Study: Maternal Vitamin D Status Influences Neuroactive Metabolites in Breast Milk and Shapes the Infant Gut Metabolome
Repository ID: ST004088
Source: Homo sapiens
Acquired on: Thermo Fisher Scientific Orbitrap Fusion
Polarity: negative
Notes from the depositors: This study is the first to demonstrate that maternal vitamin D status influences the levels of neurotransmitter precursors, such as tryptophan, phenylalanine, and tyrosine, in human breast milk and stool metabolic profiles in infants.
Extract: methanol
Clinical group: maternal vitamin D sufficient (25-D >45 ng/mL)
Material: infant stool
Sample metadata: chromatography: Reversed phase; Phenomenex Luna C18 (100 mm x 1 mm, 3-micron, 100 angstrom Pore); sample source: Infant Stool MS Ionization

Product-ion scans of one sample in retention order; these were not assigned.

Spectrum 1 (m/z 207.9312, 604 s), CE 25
202.079 | 1.00; 202.101 | 0.10; 101.941 | 0.06; 202.044 | 0.06; 202.107 | 0.05; 145.931 | 0.03; 150.940 | 0.03; 150.934 | 0.03

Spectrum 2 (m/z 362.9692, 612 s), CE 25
202.079 | 1.00; 168.989 | 0.11; 202.101 | 0.11; 318.980 | 0.09; 202.107 | 0.05; 202.043 | 0.05; 118.992 | 0.03; 202.888 | 0.03

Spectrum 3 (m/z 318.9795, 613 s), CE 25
202.079 | 1.00; 168.989 | 0.38; 318.980 | 0.29; 118.992 | 0.17; 202.101 | 0.11; 202.108 | 0.06; 202.889 | 0.03

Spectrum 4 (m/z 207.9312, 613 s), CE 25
202.079 | 1.00; 202.101 | 0.11; 202.107 | 0.05; 101.941 | 0.03; 145.931 | 0.03

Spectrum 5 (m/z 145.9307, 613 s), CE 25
101.061 | 1.00; 64.047 | 0.73; 66.072 | 0.66

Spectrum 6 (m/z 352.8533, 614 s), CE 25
202.079 | 1.00; 202.101 | 0.10; 202.887 | 0.04; 202.108 | 0.04; 146.938 | 0.04; 218.870 | 0.03; 174.879 | 0.02; 102.948 | 0.02

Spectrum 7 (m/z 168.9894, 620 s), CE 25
168.989 | 1.00; 137.109 | 0.04; 111.119 | 0.04; 139.931 | 0.04

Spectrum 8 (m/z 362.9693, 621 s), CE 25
202.079 | 1.00; 318.980 | 0.15; 168.989 | 0.15; 202.101 | 0.11; 202.050 | 0.07; 118.992 | 0.05; 202.107 | 0.04; 202.044 | 0.04

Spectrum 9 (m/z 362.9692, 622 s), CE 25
202.079 | 1.00; 168.989 | 0.13; 202.101 | 0.10; 318.980 | 0.10; 202.050 | 0.07; 118.992 | 0.05; 202.107 | 0.04; 202.044 | 0.04; 202.888 | 0.02

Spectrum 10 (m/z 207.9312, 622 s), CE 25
202.079 | 1.00; 202.101 | 0.09; 202.050 | 0.07; 202.044 | 0.06; 101.941 | 0.05; 202.107 | 0.05; 145.931 | 0.03; 202.889 | 0.02

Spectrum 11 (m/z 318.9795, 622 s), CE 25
202.079 | 1.00; 168.989 | 0.48; 318.980 | 0.30; 118.992 | 0.18; 202.101 | 0.12; 202.107 | 0.05; 202.888 | 0.03

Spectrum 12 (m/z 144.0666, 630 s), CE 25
144.066 | 1.00; 54.360 | 0.32; 65.829 | 0.29; 89.144 | 0.28; 120.273 | 0.27; 88.726 | 0.27; 72.885 | 0.26; 58.509 | 0.23

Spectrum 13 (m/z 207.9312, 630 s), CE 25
202.079 | 1.00; 202.101 | 0.10; 202.044 | 0.06; 101.941 | 0.05; 202.888 | 0.04; 150.940 | 0.03; 145.930 | 0.02

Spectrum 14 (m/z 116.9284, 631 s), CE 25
116.928 | 1.00; 99.925 | 0.48; 73.029 | 0.29; 59.013 | 0.02; 72.919 | 0.02

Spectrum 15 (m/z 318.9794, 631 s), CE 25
202.079 | 1.00; 168.989 | 0.48; 318.980 | 0.34; 118.992 | 0.20; 202.101 | 0.12; 202.114 | 0.03

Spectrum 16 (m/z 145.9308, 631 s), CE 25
101.060 | 1.00; 83.050 | 0.96; 107.885 | 0.70; 129.846 | 0.58

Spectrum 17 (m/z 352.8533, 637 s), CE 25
202.079 | 1.00; 202.101 | 0.10; 146.938 | 0.04; 174.878 | 0.02

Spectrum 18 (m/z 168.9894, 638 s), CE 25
168.989 | 1.00; 105.911 | 0.04; 64.083 | 0.04; 144.910 | 0.04

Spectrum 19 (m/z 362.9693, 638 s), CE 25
202.079 | 1.00; 168.989 | 0.16; 318.980 | 0.12; 202.101 | 0.09; 202.108 | 0.04; 118.992 | 0.04; 202.038 | 0.03

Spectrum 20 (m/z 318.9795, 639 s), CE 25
202.079 | 1.00; 168.989 | 0.38; 318.980 | 0.32; 118.992 | 0.16; 202.101 | 0.08; 202.043 | 0.06; 202.108 | 0.05; 202.887 | 0.04; 201.071 | 0.02

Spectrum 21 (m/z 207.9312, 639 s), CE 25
202.079 | 1.00; 202.101 | 0.10; 202.044 | 0.05; 202.889 | 0.04; 202.107 | 0.04; 145.931 | 0.04; 101.941 | 0.03; 87.925 | 0.02; 179.936 | 0.02

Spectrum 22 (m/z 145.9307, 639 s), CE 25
83.050 | 1.00; 101.061 | 0.96; 87.008 | 0.87; 81.953 | 0.62; 64.907 | 0.50

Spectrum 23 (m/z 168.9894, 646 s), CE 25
168.989 | 1.00; 118.146 | 0.04; 150.874 | 0.04; 66.966 | 0.04

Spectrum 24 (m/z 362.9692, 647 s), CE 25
202.079 | 1.00; 168.989 | 0.14; 318.980 | 0.13; 202.101 | 0.10; 118.992 | 0.05; 202.038 | 0.04; 202.888 | 0.03; 202.114 | 0.03; 202.043 | 0.03; 201.071 | 0.02

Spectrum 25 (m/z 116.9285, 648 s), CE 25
116.928 | 1.00; 99.925 | 0.51; 73.029 | 0.19; 99.008 | 0.02; 59.013 | 0.02; 54.030 | 0.02; 103.849 | 0.01

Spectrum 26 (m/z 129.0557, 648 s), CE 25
129.056 | 1.00; 85.029 | 0.43; 94.182 | 0.31; 102.246 | 0.28; 66.478 | 0.28; 65.706 | 0.27; 59.810 | 0.26; 69.430 | 0.25; 54.600 | 0.24

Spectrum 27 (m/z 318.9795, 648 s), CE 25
202.079 | 1.00; 168.989 | 0.48; 318.980 | 0.36; 118.992 | 0.16; 202.101 | 0.08; 202.108 | 0.05; 202.043 | 0.04; 202.038 | 0.03; 202.889 | 0.03

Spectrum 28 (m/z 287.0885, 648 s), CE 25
202.079 | 1.00; 202.101 | 0.10; 202.050 | 0.07; 241.083 | 0.06; 202.107 | 0.04; 202.039 | 0.04; 202.113 | 0.03; 202.889 | 0.02

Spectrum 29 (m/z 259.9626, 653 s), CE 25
202.079 | 1.00; 202.101 | 0.11; 127.993 | 0.07; 171.983 | 0.06; 202.114 | 0.04; 202.888 | 0.03; 215.972 | 0.02; 150.939 | 0.02

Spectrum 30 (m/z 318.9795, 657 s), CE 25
202.079 | 1.00; 168.989 | 0.46; 318.980 | 0.39; 118.992 | 0.20; 202.096 | 0.13; 202.101 | 0.10; 202.107 | 0.06; 202.889 | 0.03
